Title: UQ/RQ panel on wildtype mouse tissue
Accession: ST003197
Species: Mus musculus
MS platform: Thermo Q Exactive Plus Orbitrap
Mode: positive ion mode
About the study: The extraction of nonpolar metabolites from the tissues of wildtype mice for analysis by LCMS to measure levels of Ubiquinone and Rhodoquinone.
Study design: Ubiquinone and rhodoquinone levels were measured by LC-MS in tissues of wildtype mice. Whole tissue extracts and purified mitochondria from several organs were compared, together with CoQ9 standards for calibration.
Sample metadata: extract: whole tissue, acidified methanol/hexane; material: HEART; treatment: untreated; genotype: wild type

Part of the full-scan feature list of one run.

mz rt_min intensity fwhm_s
636.561 4.42 2.1e4 7
627.416 4.42 1.9e4 2
653.568 4.42 1.8e4 4
708.622 4.42 1.8e4 4
635.552 4.42 1.7e4 3
811.669 4.42 1.6e4 8
856.675 4.42 1.6e4 8
792.672 4.42 1.3e4 6
946.714 4.42 1.3e4 16
639.580 4.42 1.2e4 4
822.645 4.43 3.3e4 7
882.691 4.43 2.6e4 7
736.634 4.43 2.5e4 6
924.737 4.43 2.1e4 6
923.196 4.43 1.7e4 5
676.521 4.43 1.7e4 10
711.442 4.43 1.5e4 9
885.700 4.44 2.6e4 9
731.421 4.44 2.5e4 25
951.695 4.44 1.7e4 5
767.516 4.44 1.3e4 7
878.721 4.44 1.3e4 6
980.756 4.44 1.2e4 9
978.747 4.44 1.2e4 3
694.457 4.45 2.4e4 4
870.716 4.45 1.6e4 7
927.732 4.45 1.6e4 5
710.462 4.45 1.5e4 4
794.557 4.45 1.5e4 3
983.717 4.45 1.2e4 5
713.443 4.46 3.0e4 3
793.538 4.46 2.7e4 10
952.731 4.46 1.6e4 7
837.560 4.46 1.4e4 6
767.501 4.46 1.3e4 6
723.501 4.47 2.3e4 10
768.541 4.47 1.8e4 4
601.449 4.47 1.6e4 2
628.605 4.47 1.3e4 3
634.556 4.48 2.0e4 6
630.622 4.49 3.3e4 22
938.738 4.49 2.0e4 7
614.491 4.51 2.4e4 7
733.404 4.51 2.2e4 3
723.633 4.51 2.1e4 3
626.591 4.51 1.7e4 4
735.641 4.51 1.5e4 4
718.619 4.51 1.4e4 6
819.594 4.52 3.2e4 4
609.575 4.52 3.2e4 6
821.564 4.52 3.2e4 2
675.497 4.52 3.2e4 7
996.803 4.52 3.2e4 4
820.699 4.52 3.1e4 5
880.746 4.52 2.9e4 4
795.694 4.52 2.8e4 5
666.624 4.52 2.8e4 6
931.690 4.52 2.7e4 16
790.585 4.52 2.4e4 5
984.730 4.52 2.2e4 6
862.609 4.52 2.2e4 3
647.579 4.52 1.8e4 5
693.465 4.52 1.7e4 12
683.551 4.52 1.6e4 7
704.510 4.52 1.4e4 11
872.751 4.53 3.4e4 2
892.729 4.53 3.3e4 7
678.601 4.53 3.2e4 6
907.667 4.53 3.0e4 10
976.755 4.53 2.8e4 7
854.714 4.53 2.7e4 7
950.783 4.53 2.7e4 6
717.548 4.53 2.7e4 10
901.669 4.53 2.5e4 6
713.580 4.53 2.5e4 8
986.750 4.53 2.4e4 5
902.651 4.53 2.4e4 3
689.513 4.53 2.4e4 4
879.769 4.53 2.2e4 2
987.738 4.53 2.1e4 3
619.429 4.53 2.1e4 17
667.520 4.53 2.1e4 4
982.763 4.53 2.1e4 4
863.606 4.53 2.0e4 10
998.771 4.53 2.0e4 3
737.649 4.53 2.0e4 6
613.513 4.53 1.9e4 15
723.495 4.53 1.7e4 6
635.437 4.53 1.6e4 7
989.732 4.53 1.5e4 6
694.466 4.53 1.4e4 4
957.700 4.54 3.3e4 4
727.602 4.54 3.2e4 4
955.762 4.54 3.2e4 5
607.569 4.54 3.1e4 6
929.702 4.54 3.0e4 11
932.693 4.54 2.9e4 4
638.656 4.54 2.8e4 4
820.716 4.54 2.8e4 5
975.741 4.54 2.8e4 6
994.800 4.54 2.6e4 6
674.496 4.54 2.6e4 6
648.587 4.54 2.4e4 7
981.779 4.54 2.3e4 5
664.586 4.54 2.3e4 10
753.658 4.54 2.2e4 4
983.733 4.54 2.2e4 5
671.569 4.54 2.2e4 5
718.529 4.54 2.1e4 4
848.618 4.54 2.1e4 4
627.535 4.54 2.0e4 5
640.601 4.54 2.0e4 4
669.544 4.54 2.0e4 5
875.630 4.54 2.0e4 7
905.641 4.54 1.9e4 4
670.544 4.54 1.8e4 5
991.748 4.54 1.7e4 4
665.609 4.54 1.5e4 7
739.662 4.54 1.4e4 4
697.574 4.54 1.2e4 5
836.712 4.55 3.1e4 7
707.634 4.55 3.0e4 7
733.538 4.55 2.8e4 10
768.562 4.55 2.7e4 2
778.673 4.55 2.5e4 4
622.582 4.55 2.3e4 10
876.633 4.55 2.0e4 4
776.677 4.55 2.0e4 6
606.558 4.55 1.9e4 6
676.603 4.55 1.5e4 5
995.761 4.55 1.4e4 5
667.617 4.55 1.3e4 5
675.608 4.55 1.2e4 3
928.729 4.56 2.8e4 8
649.440 4.56 2.1e4 4
623.384 4.56 1.5e4 5
835.724 4.56 1.3e4 4
862.741 4.56 1.2e4 11
806.663 4.57 3.4e4 6
908.746 4.57 3.4e4 4
696.470 4.57 2.9e4 3
832.633 4.57 2.1e4 6
674.610 4.57 1.5e4 7
621.426 4.58 3.2e4 4
866.729 4.58 3.2e4 4
834.706 4.58 2.8e4 4
898.754 4.58 2.1e4 3
817.600 4.58 1.9e4 5
671.454 4.58 1.4e4 4
913.717 4.60 2.8e4 2
663.589 4.60 2.3e4 9
643.524 4.60 1.6e4 5
650.614 4.61 2.4e4 8
923.776 4.62 2.5e4 3
642.511 4.62 2.5e4 27
741.593 4.62 1.7e4 4
688.625 4.63 2.7e4 4
840.555 4.63 1.6e4 3
746.672 4.64 2.4e4 6
769.635 4.64 1.9e4 6
855.702 4.64 1.9e4 4
887.690 4.64 1.8e4 7
859.687 4.64 1.7e4 4
890.759 4.64 1.7e4 5
671.583 4.64 1.5e4 4
881.745 4.64 1.4e4 3
689.614 4.64 1.4e4 6
617.469 4.64 1.3e4 13
699.588 4.64 1.2e4 5
936.738 4.65 2.8e4 6
941.713 4.65 2.6e4 6
866.711 4.65 2.6e4 5
929.724 4.65 2.2e4 6
901.702 4.65 2.2e4 8
882.674 4.65 1.8e4 8
629.569 4.66 3.4e4 4
628.500 4.66 3.1e4 10
841.672 4.66 2.8e4 6
655.383 4.66 2.5e4 49
699.405 4.66 2.3e4 12
632.633 4.66 2.2e4 4
951.721 4.66 2.1e4 4
967.660 4.66 1.9e4 12
677.475 4.66 1.8e4 5
693.463 4.66 1.7e4 3
661.508 4.66 1.5e4 6
974.765 4.66 1.2e4 4
939.737 4.67 3.4e4 6
713.445 4.67 3.3e4 149
796.540 4.67 3.3e4 8
879.584 4.67 3.2e4 12
625.480 4.67 3.2e4 2
925.738 4.67 3.0e4 5
611.355 4.67 2.9e4 23
861.491 4.67 2.8e4 8
863.615 4.67 2.8e4 11
605.406 4.67 2.6e4 7
923.750 4.67 2.3e4 3
626.486 4.67 2.1e4 4
798.525 4.67 2.0e4 5
743.418 4.67 1.9e4 4
749.533 4.67 1.8e4 8
651.547 4.67 1.5e4 4
768.644 4.67 1.3e4 5
981.789 4.68 2.6e4 5
889.645 4.68 2.1e4 4
748.548 4.68 2.1e4 18
670.422 4.68 2.0e4 9
923.617 4.68 1.8e4 3
735.528 4.68 1.7e4 10
775.446 4.68 1.5e4 62
900.694 4.68 1.5e4 6
637.394 4.68 1.4e4 16
980.807 4.69 3.4e4 4
708.769 4.69 3.2e4 4
702.621 4.69 2.9e4 4
841.514 4.69 2.8e4 4
707.489 4.69 2.5e4 6
694.485 4.69 2.3e4 4
662.446 4.69 2.3e4 5
824.666 4.69 2.2e4 5
829.616 4.69 2.1e4 8
633.423 4.69 2.1e4 4
824.393 4.69 2.0e4 4
821.557 4.69 1.7e4 4
908.700 4.70 2.9e4 7
649.430 4.70 2.9e4 17
836.715 4.70 2.8e4 7
850.379 4.70 2.7e4 4
756.344 4.70 2.7e4 4
946.747 4.70 2.7e4 6
845.626 4.70 2.5e4 11
664.022 4.70 2.4e4 2
780.563 4.70 2.3e4 4
855.335 4.70 2.1e4 2
978.765 4.70 2.0e4 6
930.718 4.70 1.8e4 4
853.721 4.70 1.7e4 13
849.586 4.70 1.6e4 4
857.331 4.70 1.6e4 2
702.518 4.70 1.5e4 4
606.392 4.70 1.4e4 3
730.549 4.70 1.2e4 5
862.612 4.71 2.9e4 6
716.549 4.71 2.4e4 9
891.686 4.71 2.2e4 4
810.560 4.71 2.1e4 14
915.705 4.71 2.0e4 4
971.731 4.71 1.9e4 5
865.689 4.71 1.6e4 5
822.548 4.71 1.5e4 4
899.716 4.72 2.5e4 10
606.588 4.72 2.4e4 2
820.581 4.72 2.2e4 6
803.584 4.72 2.2e4 3
881.662 4.72 2.0e4 6
742.616 4.72 1.6e4 9
815.653 4.73 2.9e4 9
945.722 4.73 2.4e4 6
671.452 4.73 1.8e4 10
952.760 4.73 1.8e4 5
972.749 4.73 1.7e4 17
637.539 4.73 1.6e4 4
959.716 4.73 1.5e4 6
973.733 4.73 1.4e4 9
678.624 4.73 1.3e4 3
690.520 4.73 1.2e4 25
600.560 4.74 3.3e4 4
917.704 4.74 3.2e4 25
930.753 4.74 2.5e4 3
951.696 4.74 1.8e4 6
675.500 4.74 1.5e4 6
955.755 4.75 2.9e4 21
940.751 4.75 2.2e4 18
819.585 4.75 2.1e4 3
789.635 4.75 2.1e4 7
760.564 4.75 1.9e4 6
714.446 4.75 1.5e4 13
871.718 4.77 2.4e4 10
784.674 4.77 2.3e4 4
868.716 4.77 2.2e4 21
952.791 4.77 1.9e4 4
947.769 4.77 1.4e4 6
753.638 4.77 1.2e4 4
943.722 4.78 2.6e4 12
870.725 4.78 2.6e4 8
841.690 4.78 2.5e4 6
915.722 4.78 2.3e4 4
850.749 4.78 2.3e4 4
801.608 4.78 2.2e4 12
969.745 4.78 2.0e4 6
692.646 4.78 2.0e4 5
942.740 4.78 1.9e4 23
716.658 4.78 1.8e4 5
736.667 4.78 1.6e4 8
958.728 4.78 1.6e4 6
769.666 4.78 1.5e4 3
702.534 4.78 1.5e4 9
650.619 4.78 1.5e4 6
699.597 4.78 1.5e4 5
657.503 4.78 1.3e4 4
628.510 4.79 3.2e4 4
953.749 4.79 2.8e4 7
944.745 4.79 2.6e4 4
918.737 4.79 2.6e4 3
948.792 4.79 2.2e4 7
730.568 4.79 2.1e4 5
722.662 4.79 2.1e4 7
796.667 4.79 2.1e4 6
901.693 4.79 1.9e4 7
750.683 4.79 1.8e4 3
660.493 4.79 1.8e4 65
689.525 4.79 1.6e4 8
727.620 4.79 1.5e4 6
798.676 4.79 1.5e4 7
903.732 4.79 1.4e4 7
664.634 4.79 1.2e4 7
666.641 4.80 2.3e4 6
723.509 4.80 2.1e4 13
843.718 4.80 2.1e4 4
774.702 4.80 2.0e4 4
668.618 4.80 1.9e4 4
703.540 4.80 1.8e4 9
609.593 4.80 1.7e4 10
635.470 4.80 1.7e4 7
876.759 4.80 1.5e4 4
720.655 4.80 1.3e4 8
941.741 4.81 2.6e4 4
855.730 4.81 2.2e4 4
806.727 4.81 2.0e4 5
606.456 4.81 1.6e4 4
849.747 4.81 1.6e4 4
969.733 4.82 1.6e4 8
844.698 4.82 1.5e4 6
854.711 4.82 1.3e4 6
672.623 4.83 2.7e4 5
619.530 4.83 2.1e4 6
931.686 4.83 2.1e4 8
759.559 4.83 2.0e4 3
707.474 4.83 1.6e4 19
864.771 4.83 1.6e4 9
859.693 4.83 1.3e4 8
826.678 4.83 1.3e4 3
628.498 4.84 3.2e4 6
744.585 4.84 2.5e4 4
871.732 4.84 2.4e4 6
651.551 4.84 2.3e4 5
726.464 4.84 2.1e4 6
636.641 4.84 2.1e4 7
775.586 4.84 2.1e4 5
627.492 4.84 1.3e4 5
778.576 4.84 1.3e4 5
769.590 4.85 3.2e4 3
790.668 4.85 3.2e4 2
923.784 4.85 3.0e4 25
920.726 4.85 2.8e4 4
953.736 4.85 2.6e4 4
770.608 4.85 2.2e4 5
846.650 4.85 2.2e4 6
717.558 4.85 1.9e4 4
730.667 4.85 1.8e4 3
739.636 4.85 1.6e4 3
713.615 4.85 1.5e4 7
712.612 4.85 1.3e4 3
754.654 4.85 1.2e4 6
879.583 4.86 3.0e4 31
631.551 4.86 2.6e4 16
938.741 4.86 2.6e4 4
842.689 4.86 2.4e4 12
795.617 4.86 2.3e4 4
687.401 4.86 2.2e4 6
863.606 4.86 2.2e4 6
731.423 4.86 2.2e4 17
851.610 4.86 1.7e4 4
677.465 4.86 1.7e4 7
778.563 4.86 1.6e4 6
785.575 4.86 1.6e4 4
733.538 4.86 1.4e4 9
838.576 4.86 1.3e4 4
639.341 4.86 1.3e4 4
928.740 4.87 2.9e4 10
655.380 4.87 2.4e4 6
915.707 4.87 2.3e4 2
777.571 4.87 2.2e4 39
815.658 4.87 2.1e4 6
814.642 4.87 1.9e4 3
804.710 4.87 1.7e4 2
792.551 4.88 3.0e4 7
825.621 4.88 2.3e4 4
839.647 4.88 2.1e4 4
762.694 4.88 2.1e4 10
808.676 4.88 1.7e4 3
934.684 4.88 1.7e4 6
812.636 4.88 1.6e4 6
962.766 4.88 1.2e4 5
924.628 4.89 3.0e4 4
732.542 4.89 1.4e4 9
923.624 4.89 1.4e4 14
672.531 4.90 1.9e4 3
794.587 4.90 1.6e4 4
